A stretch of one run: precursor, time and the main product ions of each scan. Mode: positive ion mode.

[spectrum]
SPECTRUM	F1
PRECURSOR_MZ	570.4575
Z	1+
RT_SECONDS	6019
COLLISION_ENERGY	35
553.2055   100
371.1862   10
359.4053   4
419.4456   3
390.9870   3

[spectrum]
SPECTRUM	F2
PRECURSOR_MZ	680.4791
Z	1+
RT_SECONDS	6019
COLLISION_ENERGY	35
662.4384   100
634.2440   25
663.2942   20
604.6909   20
590.3524   19
644.5870   17
650.7908   17
534.5414   15
545.7139   15
599.4817   14
407.8423   14
511.4013   13
539.7040   12
649.2325   11
458.1904   10
567.1348   9
283.2660   9
464.2579   8

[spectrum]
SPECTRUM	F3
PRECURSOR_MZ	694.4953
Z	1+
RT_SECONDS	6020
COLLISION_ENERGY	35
664.4770   100
663.4988   22
608.4788   3

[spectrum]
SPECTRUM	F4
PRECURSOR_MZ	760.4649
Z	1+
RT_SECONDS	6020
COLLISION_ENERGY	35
743.2650   100
639.4340   11
373.1677   10
611.2018   8
507.1855   8
656.4922   8
416.9626   5
655.6130   4
742.0367   4

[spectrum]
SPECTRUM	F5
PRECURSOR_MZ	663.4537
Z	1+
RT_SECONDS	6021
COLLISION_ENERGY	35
607.3392   100
551.3215   46
495.2800   4

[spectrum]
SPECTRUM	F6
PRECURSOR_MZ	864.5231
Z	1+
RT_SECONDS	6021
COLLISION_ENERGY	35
847.3883   100
743.1984   57
477.2767   11
639.4190   11
567.0240   7
846.7048   5
251.1870   5
329.2248   5
655.5292   5
759.2051   4
595.3780   4
353.0868   4
312.9526   3

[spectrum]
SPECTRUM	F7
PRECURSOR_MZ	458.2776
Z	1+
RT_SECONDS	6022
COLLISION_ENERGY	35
440.2802   100
441.3444   84
439.2611   52
427.3719   31
205.0853   27
193.0787   25
156.8611   15
380.9452   15
343.3281   15
315.1241   11
155.0363   11
289.1937   10
345.2234   10
442.1945   10
413.8100   10
137.0060   9
185.1396   9
390.8613   7

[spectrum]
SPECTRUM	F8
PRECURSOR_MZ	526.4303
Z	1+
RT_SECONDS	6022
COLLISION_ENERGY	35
509.2662   100
365.2132   42
508.5197   13
347.0397   11
327.1696   7
495.4036   5
490.7997   4

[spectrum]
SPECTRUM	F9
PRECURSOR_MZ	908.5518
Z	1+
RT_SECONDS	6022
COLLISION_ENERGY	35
891.0472   100
787.5257   58
786.8605   23
847.2991   14
891.7700   10
477.1758   10
318.2784   10
329.2419   10
441.4127   9
313.1917   8
589.6204   6
356.1520   6
655.4376   6
741.2747   6
529.2806   5
521.4880   5
373.3781   5
785.2319   5

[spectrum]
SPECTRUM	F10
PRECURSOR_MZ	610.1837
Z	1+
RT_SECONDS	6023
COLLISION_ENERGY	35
355.1560   100
267.0674   21
280.9072   8
591.5756   8
371.1287   4

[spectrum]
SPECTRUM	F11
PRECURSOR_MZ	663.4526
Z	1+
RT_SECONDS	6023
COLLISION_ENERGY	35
607.4492   100
551.3478   59
495.3300   6
606.8237   5

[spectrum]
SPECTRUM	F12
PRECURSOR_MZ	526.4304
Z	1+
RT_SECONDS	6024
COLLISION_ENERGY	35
509.3387   100
365.1014   39
347.2172   8
327.2084   8

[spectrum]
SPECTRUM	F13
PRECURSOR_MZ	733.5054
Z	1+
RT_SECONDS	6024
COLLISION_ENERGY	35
716.3065   100
611.1952   28
715.2331   26
612.3493   24
610.0338   8
714.6328   6
522.7674   6
329.8532   4
507.2752   4
525.0615   3
629.4315   3

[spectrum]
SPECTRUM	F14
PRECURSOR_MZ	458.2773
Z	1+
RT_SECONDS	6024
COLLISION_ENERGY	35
440.3789   100
439.2922   54
441.2449   49
423.3661   24
422.4091   20
357.3906   12
187.0975   9
415.4278   8
391.3467   8
307.0533   8
181.0672   8
382.7224   8
387.9371   7
178.8369   7
295.2729   7
385.3653   7
150.9964   7
226.1775   7

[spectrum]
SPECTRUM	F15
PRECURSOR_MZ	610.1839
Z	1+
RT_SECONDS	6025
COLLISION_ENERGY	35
355.1337   100
267.0276   14
281.1520   9
221.0257   4
591.3926   4
576.9409   3

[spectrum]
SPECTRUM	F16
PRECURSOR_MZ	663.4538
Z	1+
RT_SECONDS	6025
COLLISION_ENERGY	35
607.3951   100
551.4361   42
495.3292   4
550.8336   3

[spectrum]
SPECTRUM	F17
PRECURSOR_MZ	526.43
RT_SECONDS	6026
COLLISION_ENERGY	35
509.3455   100
365.2121   36
327.2277   11
347.2548   7
467.4427   3

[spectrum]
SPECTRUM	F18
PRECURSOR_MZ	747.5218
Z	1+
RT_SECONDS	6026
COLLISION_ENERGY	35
663.4471   100
730.3048   26
508.2940   20
716.3614   18
729.5918   17
712.5485   9
728.8971   9
676.2383   8
692.9590   6
659.6035   5
450.1887   5
373.6680   5
612.2463   5
471.3470   4
607.6474   4
615.4852   4
679.8183   4
494.9110   4

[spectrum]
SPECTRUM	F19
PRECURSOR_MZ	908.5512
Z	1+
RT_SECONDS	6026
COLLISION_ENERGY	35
891.3849   100
787.1883   46
329.1645   22
890.7556   17
787.8262   11
889.5945   11
567.0449   9
327.2794   8
744.9783   8
463.2000   7
477.0167   6
341.2421   6
655.1260   6
847.5427   6
277.1117   5
611.3860   5
778.1131   4
785.2859   4

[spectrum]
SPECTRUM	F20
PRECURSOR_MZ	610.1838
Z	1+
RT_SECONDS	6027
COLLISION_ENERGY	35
355.1222   100
267.0168   14
281.1376   11
264.9821   4
297.0087   3

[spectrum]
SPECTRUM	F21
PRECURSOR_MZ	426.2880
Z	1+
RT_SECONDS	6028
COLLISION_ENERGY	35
408.1440   100
409.3294   18
368.1675   18
391.0945   12
282.1664   9
320.3054   8
398.2011   8
365.2129   7
373.4609   6
390.0635   6
372.3514   5
325.2349   5
193.1826   5
382.2760   5
280.3375   5
202.9155   4
222.0403   4
323.3544   4

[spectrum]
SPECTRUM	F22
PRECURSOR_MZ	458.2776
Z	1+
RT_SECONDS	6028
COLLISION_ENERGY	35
440.2674   100
439.3355   62
441.1959   53
203.0890   25
409.1843   20
427.0175   20
422.7041   15
387.1837   11
412.0910   8
408.1759   8
390.3657   7
179.2168   7
279.2009   7
204.9198   7
277.9750   7
401.6980   7
431.3466   6
273.0379   6

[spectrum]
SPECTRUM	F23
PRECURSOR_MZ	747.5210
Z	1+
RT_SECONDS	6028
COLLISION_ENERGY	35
663.3371   100
663.9796   28
612.2620   19
557.4454   17
567.4708   15
627.3206   14
729.7494   12
611.1270   12
711.9044   8
715.9620   8
519.3697   8
326.8426   7
495.4917   6
666.6766   6
517.3876   5
428.1859   3
508.4123   3

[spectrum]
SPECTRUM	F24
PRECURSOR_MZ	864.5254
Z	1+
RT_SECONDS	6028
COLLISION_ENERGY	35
847.2695   100
743.3334   61
329.2793   20
639.3101   10
655.3096   8
265.3248   7
477.4173   6
595.5945   6
846.6412   6
845.7733   5
759.3788   5
610.8406   5
419.2201   4
494.4905   4
679.2063   4
373.3574   4
671.1273   4
699.4446   4

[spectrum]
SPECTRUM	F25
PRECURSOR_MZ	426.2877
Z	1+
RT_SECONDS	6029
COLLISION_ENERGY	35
408.3287   100
245.1066   22
357.3236   14
380.3989   9
197.1327   5
377.2384   5
198.0972   4
372.9189   4
385.2459   4
201.2176   4
121.0461   3
142.0348   3

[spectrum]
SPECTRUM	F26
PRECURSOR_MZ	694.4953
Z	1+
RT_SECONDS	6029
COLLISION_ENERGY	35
663.3447   100
607.2905   8

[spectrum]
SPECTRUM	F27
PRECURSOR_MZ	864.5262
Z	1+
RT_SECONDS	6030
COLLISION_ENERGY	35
847.2285   100
743.1127   61
803.4583   27
604.7842   17
639.2993   11
789.6967   10
477.4896   9
416.8286   8
251.2817   8
655.4182   8
706.6069   8
567.4202   7
564.8932   7
419.2640   6
521.2430   6
608.9495   6
759.3928   5
814.9704   5

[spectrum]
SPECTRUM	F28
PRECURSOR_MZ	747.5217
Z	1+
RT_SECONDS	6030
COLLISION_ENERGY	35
663.4889   100
730.5181   62
729.5816   27
463.9288   19
463.1067   18
685.6039   17
691.3923   17
724.9406   17
612.2106   15
496.2408   14
718.7346   13
371.2521   13
409.1072   12
642.4730   12
716.4584   11
507.0861   11
712.2077   9
354.8774   8

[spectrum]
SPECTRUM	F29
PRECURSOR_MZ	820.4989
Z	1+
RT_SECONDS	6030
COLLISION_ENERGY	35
803.3607   100
699.2939   67
329.2101   11
595.3925   10
802.2753   9
611.2705   6
520.9579   5
311.3684   4
655.3886   4
715.1155   4
696.9911   3
239.2506   3

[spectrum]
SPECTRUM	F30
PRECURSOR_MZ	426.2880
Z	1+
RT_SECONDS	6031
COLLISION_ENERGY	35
408.1302   100
281.3383   17
417.7289   14
390.3626   14
409.2243   13
263.2061   8
391.1579   8
367.9290   7
363.0927   6
357.2171   5
380.0560   5
348.2954   5
398.4086   4
395.1431   4
203.0162   4
292.2943   4
165.0517   4
152.8363   3

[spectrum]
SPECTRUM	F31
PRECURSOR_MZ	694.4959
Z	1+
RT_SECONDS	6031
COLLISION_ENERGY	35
663.4327   100
607.3781   6

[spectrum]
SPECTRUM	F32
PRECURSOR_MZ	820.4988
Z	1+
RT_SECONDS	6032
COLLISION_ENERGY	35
803.4160   100
699.3187   42
802.6024   17
595.2759   6
445.5120   5
593.2991   5
784.8242   5
477.0575   4
520.8544   4
680.7510   3

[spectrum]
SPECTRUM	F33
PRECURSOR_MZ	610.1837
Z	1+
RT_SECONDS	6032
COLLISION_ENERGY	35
355.1336   100
356.2109   70
267.1097   20
593.5129   14
592.4632   9
281.1077   9
268.0338   8
371.0206   6
576.6171   6
489.1183   4
579.3316   3

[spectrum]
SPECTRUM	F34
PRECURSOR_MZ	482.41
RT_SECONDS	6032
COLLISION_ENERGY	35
465.2928   100
464.3439   7

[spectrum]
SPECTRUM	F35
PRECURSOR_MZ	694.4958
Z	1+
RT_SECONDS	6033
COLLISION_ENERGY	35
663.3924   100
607.3879   7

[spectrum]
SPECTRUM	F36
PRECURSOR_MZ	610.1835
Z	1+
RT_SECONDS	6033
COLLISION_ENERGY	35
355.0616   100
356.1217   38
281.1549   12
267.0012   10
371.0923   7
592.7563   6
268.0607   5

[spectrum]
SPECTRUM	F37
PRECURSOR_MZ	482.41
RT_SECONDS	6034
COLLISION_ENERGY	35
465.2695   100
464.2442   9
265.0282   4
447.2495   3

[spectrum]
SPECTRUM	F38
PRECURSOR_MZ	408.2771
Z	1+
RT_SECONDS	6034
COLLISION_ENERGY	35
377.2044   100
390.4359   54
391.4038   9
341.0884   9
372.3832   8
362.4036   7
359.3322   7
373.2246   5
246.3034   5
195.1095   5
326.3250   5
185.2109   4
374.3403   4
364.2363   3

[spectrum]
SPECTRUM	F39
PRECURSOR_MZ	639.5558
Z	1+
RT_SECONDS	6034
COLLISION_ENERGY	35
621.4559   100
622.3059   94
623.3403   84
390.4359   58
371.3836   56
612.6638   55
389.3322   46
595.2523   40
406.9133   33
611.6300   29
369.7099   19
200.9054   18
243.2400   15
372.2745   15
534.6585   14
369.0690   13
291.3318   13
406.2663   11

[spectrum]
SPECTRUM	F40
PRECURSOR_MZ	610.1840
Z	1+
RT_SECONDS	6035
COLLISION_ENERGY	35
355.0593   100
356.1393   48
267.1641   12
281.0557   11
593.4846   7
268.1059   5
221.0917   4
506.9799   4
592.6765   4
282.2063   3
371.0878   3
578.0591   3
576.8265   3

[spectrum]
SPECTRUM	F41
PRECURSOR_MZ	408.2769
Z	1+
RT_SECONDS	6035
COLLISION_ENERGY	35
377.1728   100
390.2707   39
287.0712   12
359.2344   10
391.1666   10
247.0665   6
149.1586   6
367.4069   5
171.1119   5
196.9669   5
337.1641   4
194.9557   4
256.1985   4
343.0254   3
374.2573   3
380.4095   3

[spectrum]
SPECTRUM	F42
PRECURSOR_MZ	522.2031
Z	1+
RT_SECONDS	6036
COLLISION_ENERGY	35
503.5616   100
465.3693   97
432.2951   85
399.2099   76
504.5706   73
224.1661   55
478.2520   45
366.4039   34
381.2377   34
196.9492   32
490.3906   32
308.2130   29
367.2404   28
215.1801   28
324.8658   15
239.1949   14
150.1536   12
429.0607   10

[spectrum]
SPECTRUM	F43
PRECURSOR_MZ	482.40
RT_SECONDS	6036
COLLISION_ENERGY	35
465.2690   100
283.0995   5
446.3207   4
414.8343   4
436.1305   3

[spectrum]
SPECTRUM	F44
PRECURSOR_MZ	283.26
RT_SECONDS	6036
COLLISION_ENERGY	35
265.1565   100
247.1742   42
108.9436   11
134.9602   10
122.9588   10
177.1332   10
205.0605   10
183.1455   9
149.1010   9
95.0352   8
191.1828   7
266.0867   7
121.1092   6
213.0417   5
114.9673   5
163.0458   5
239.1570   4
195.0535   4

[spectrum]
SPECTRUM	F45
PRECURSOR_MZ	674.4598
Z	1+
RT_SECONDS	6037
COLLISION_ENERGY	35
545.0070   100
600.8508   85
657.1507   65
656.4142   39
655.6774   26
639.6490   25
521.6836   19
638.4171   16
657.8306   16
583.0547   11
419.3342   9
379.1412   8
609.7488   7
527.7025   7
525.1917   7
587.6848   7
352.8793   6
199.0612   6

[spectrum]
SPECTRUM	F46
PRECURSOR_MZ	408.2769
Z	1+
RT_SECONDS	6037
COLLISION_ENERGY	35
377.3305   100
390.1919   53
359.1087   17
391.0716   12
341.0643   10
372.9063   7
286.7334   7
195.1690   7
355.1530   6
142.9462   6
363.2534   5
379.6530   5
123.0826   5
225.1653   4
123.9635   4
277.1434   4
334.1570   4
266.2670   4

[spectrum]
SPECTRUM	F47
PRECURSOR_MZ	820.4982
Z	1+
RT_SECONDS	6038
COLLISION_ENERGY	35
803.3497   100
699.2885   65
595.2995   7
329.3355   6
251.1475   3
477.4376   3
759.2934   3

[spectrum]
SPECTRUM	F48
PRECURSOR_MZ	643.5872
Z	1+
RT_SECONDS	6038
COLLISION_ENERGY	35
625.4074   100
597.5550   63
626.3502   58
612.3337   49
513.3136   35
607.5209   29
420.1182   27
509.2766   25
590.0339   24
482.4198   22
508.1506   21
276.1505   18
294.2723   17
244.8425   17
232.1018   17
401.0330   16
536.2927   15
610.5589   15

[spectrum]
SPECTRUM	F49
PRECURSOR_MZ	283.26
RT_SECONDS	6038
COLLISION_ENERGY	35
265.2145   100
247.3022   55
239.1053   18
151.0529   17
109.0744   14
135.0221   9
165.1278   9
96.9255   8
149.1282   8
191.0055   7
189.0418   7
237.0515   6
225.1620   5
169.0356   5
83.0405   4
121.0487   4
123.0672   3
145.1924   3

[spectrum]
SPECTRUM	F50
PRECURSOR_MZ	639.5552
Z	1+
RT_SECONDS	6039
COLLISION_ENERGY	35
621.4095   100
389.3267   68
406.7211   29
411.9703   20
371.2841   18
611.4332   18
407.4764   9
386.7092   9
391.1204   8
235.0109   8
336.1592   7
369.3051   7
285.1253   6
622.2300   6
568.4898   6
368.6541   5
287.3039   5
567.3020   5

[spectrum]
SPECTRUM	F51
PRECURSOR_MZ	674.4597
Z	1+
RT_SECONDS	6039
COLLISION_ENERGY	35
545.2610   100
657.2225   65
628.5350   21
527.3956   19
656.3089   19
600.7759   18
583.7150   15
531.3393   12
243.3019   11
639.6927   10
597.9756   9
323.1199   9
646.7421   7
490.8962   7
408.5038   6
528.4301   6
291.0562   6
418.8729   5

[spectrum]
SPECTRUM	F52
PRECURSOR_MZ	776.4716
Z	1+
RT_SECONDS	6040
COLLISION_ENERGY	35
759.3859   100
655.2542   88
551.3619   8
758.6564   8
308.9821   6
329.2645   5
417.2228   4
523.2535   3
713.2501   3

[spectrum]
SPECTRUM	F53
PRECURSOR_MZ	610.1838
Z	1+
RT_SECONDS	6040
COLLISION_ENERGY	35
357.0862   100
355.1862   74
356.1972   51
594.7080   39
281.3011   23
595.3461   22
506.9879   18
593.2999   15
534.5986   14
267.2389   12
294.8211   12
463.0809   10
223.2299   6
491.2997   6
282.7765   6
492.3849   6
576.0960   5
419.4575   5

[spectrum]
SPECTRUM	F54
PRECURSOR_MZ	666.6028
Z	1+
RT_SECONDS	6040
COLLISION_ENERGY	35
610.2883   100
648.2833   75
649.2903   36
603.8008   31
617.2947   24
232.8994   21
385.8710   19
589.3666   19
227.2203   18
480.4911   17
495.5040   15
583.2482   15
554.3933   15
454.6600   13
630.8326   13
621.5539   12
483.7382   11
197.1554   11

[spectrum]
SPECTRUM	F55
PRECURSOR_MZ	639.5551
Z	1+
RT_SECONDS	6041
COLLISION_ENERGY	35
621.5701   100
389.3654   51
406.8241   23
620.7804   17
371.8941   16
371.0135   11
425.3496   11
430.3366   9
369.3093   8
611.5731   8
582.5870   7
415.1411   6
189.1441   5
477.6772   5
219.0491   5
359.0084   5
203.1555   5
619.4178   5

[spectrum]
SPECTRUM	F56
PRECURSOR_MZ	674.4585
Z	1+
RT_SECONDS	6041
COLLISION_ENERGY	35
656.7123   100
545.0502   48
657.4371   43
600.6675   34
639.3812   19
601.2710   17
583.4472   16
419.3580   14
625.4570   13
330.7643   12
237.2536   11
266.8119   11
553.4402   9
527.2869   8
379.2841   7
522.0178   7
655.6921   7
647.0065   6

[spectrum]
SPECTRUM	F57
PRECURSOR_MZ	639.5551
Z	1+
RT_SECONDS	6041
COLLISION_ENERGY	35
622.3917   100
389.4230   41
621.2265   29
611.8852   20
407.1500   20
612.8740   16
608.6898   12
369.2402   12
233.1472   10
404.2856   10
289.1726   10
609.5223   9
198.1346   8
604.4694   7
569.3719   7
551.5443   6
257.2783   5
271.0017   4

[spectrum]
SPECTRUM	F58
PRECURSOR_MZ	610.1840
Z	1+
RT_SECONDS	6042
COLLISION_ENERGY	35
355.0849   100
356.0881   95
357.2339   91
595.4398   22
593.5065   19
282.2076   16
594.7941   16
267.0328   13
417.1367   12
269.1821   12
372.2739   10
527.6083   10
575.5646   9
281.0342   9
579.2578   9
370.8842   8
481.7206   8
223.1382   7

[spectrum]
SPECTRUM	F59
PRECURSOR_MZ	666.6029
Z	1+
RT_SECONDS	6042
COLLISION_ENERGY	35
648.4789   100
609.3256   69
649.3796   53
610.4763   45
599.5927   45
630.4232   36
586.5153   35
617.3868   29
622.2939   24
554.2406   22
612.4354   22
388.8007   20
460.6628   19
432.6702   19
402.9260   18
635.5824   18
553.5494   18
562.6806   17

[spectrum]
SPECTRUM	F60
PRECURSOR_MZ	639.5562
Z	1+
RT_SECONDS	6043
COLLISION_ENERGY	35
621.4169   100
389.3969   97
371.1653   85
369.2128   65
611.4818   28
406.7425   23
387.0904   19
608.2142   13
411.8275   13
404.8253   10
259.2014   9
341.1010   8
608.9974   8
425.3104   8
410.8276   8
548.9201   7
576.4766   7
233.2478   7

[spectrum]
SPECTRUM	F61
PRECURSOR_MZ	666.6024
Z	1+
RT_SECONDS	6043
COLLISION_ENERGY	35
554.3434   100
330.9804   98
453.2569   79
495.3949   65
648.7433   63
522.7676   60
517.1799   58
468.0741   56
649.5206   55
616.9556   48
439.8569   38
589.2754   34
475.3077   25
356.0737   23
509.4897   20
634.4547   20

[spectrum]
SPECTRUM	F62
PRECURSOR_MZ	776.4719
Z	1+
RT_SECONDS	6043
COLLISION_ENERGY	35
759.2537   100
655.2910   65
551.3694   10
758.1478   7
477.3973   4
295.1473   4
373.3494   3

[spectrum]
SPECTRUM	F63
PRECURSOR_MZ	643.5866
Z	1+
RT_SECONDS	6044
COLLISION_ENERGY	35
625.0188   100
607.7711   58
625.9222   56
602.3005   50
626.7459   47
354.2684   35
634.3591   34
588.3188   33
244.0020   30
288.1993   29
434.1130   28
425.2579   25
264.9864   25
573.6017   25
589.2084   23
374.2392   23
506.1091   21
492.2264   20

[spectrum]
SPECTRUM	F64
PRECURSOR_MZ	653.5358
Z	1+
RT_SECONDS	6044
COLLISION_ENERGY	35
635.7166   100
439.3541   64
599.7277   42
635.1096   35
401.2906   32
607.4598   30
523.2728   17
190.9982   16
383.3163   16
397.4454   15
499.4794   15
290.1128   14
293.1870   14
594.2027   13
369.2369   13
304.7542   13
323.3469   12
333.2407   11

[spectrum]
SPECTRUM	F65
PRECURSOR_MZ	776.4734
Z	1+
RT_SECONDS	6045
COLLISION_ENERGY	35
759.2054   100
655.2902   59
758.4357   16
551.2909   8
567.0637   5

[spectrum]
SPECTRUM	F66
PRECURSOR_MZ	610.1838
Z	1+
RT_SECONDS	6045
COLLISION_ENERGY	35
357.2245   100
355.1262   94
356.1517   75
595.5194   32
594.6271   24
593.5771   21
266.9938   20
268.0622   11
521.3528   10
269.1267   9
281.2121   9
221.1226   8
284.8884   8
371.7114   8
282.1568   8
287.2217   7
566.7934   7
567.5547   6

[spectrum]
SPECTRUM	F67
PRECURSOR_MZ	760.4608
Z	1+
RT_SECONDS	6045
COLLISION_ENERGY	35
743.2446   100
639.3344   17
742.1358   8
373.1552   7
655.2580   5
724.6519   5
551.2668   4
656.2133   3
523.0510   3
423.2041   3

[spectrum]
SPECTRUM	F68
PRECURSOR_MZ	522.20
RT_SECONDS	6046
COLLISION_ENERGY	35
448.3317   100
504.3032   100
340.2489   92
268.0990   67
503.2871   66
494.8432   64
263.2973   35
461.3829   33
361.0935   32
412.4611   31
490.3416   29
393.1908   26
306.2855   26
505.2477   25
314.2825   22
394.3123   21
445.4664   18
406.4271   15

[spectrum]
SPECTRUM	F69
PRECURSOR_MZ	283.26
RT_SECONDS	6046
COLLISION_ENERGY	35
265.2614   100
247.2059   58
95.0381   18
109.0383   17
149.1066   14
135.0738   13
115.0976   13
177.1079   12
213.2399   12
163.1413   10
237.0393   9
137.1222   9
171.0156   8
248.1996   7
120.8554   7
164.7934   6
185.2122   6
96.9383   6

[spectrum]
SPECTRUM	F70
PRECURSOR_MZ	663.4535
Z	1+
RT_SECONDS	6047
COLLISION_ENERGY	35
607.3378   100
551.3537   56

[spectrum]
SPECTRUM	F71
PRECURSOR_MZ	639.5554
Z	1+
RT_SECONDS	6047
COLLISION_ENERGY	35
622.6357   100
621.3609   91
612.6287   62
389.2019   60
573.2181   41
390.3191   38
611.6860   34
372.2314   30
623.5128   24
407.7994   23
315.2885   22
457.3560   22
371.1622   18
407.0646   18
591.3228   17
504.8080   16
203.1095   13
553.4431   12

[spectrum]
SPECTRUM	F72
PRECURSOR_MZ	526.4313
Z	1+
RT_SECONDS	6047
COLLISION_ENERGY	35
509.2735   100
365.2753   36
327.4063   12
347.2253   6
495.0377   4
432.9123   4

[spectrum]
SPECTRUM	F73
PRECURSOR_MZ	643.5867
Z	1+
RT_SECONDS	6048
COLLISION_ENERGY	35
625.3774   100
612.2762   32
491.7499   28
265.3220   27
535.7204   25
361.2229   21
390.1394   19
626.2856   18
522.1021   18
594.2598   17
507.9830   17
463.1083   16
354.9460   16
371.4348   14
591.9630   13
597.8915   11
573.0128   10
583.6907   10

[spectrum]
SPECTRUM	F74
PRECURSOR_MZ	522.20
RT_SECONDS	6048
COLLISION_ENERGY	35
448.3513   100
163.8044   95
268.0785   67
475.6959   54
449.5072   52
343.0193   38
486.8993   30
251.2007   25

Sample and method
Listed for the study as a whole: food metagenome, blank sample
MS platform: LTQ-FT (Thermo Fisher Scientific)
Sample: organism: food metagenome; food: Honey
Study: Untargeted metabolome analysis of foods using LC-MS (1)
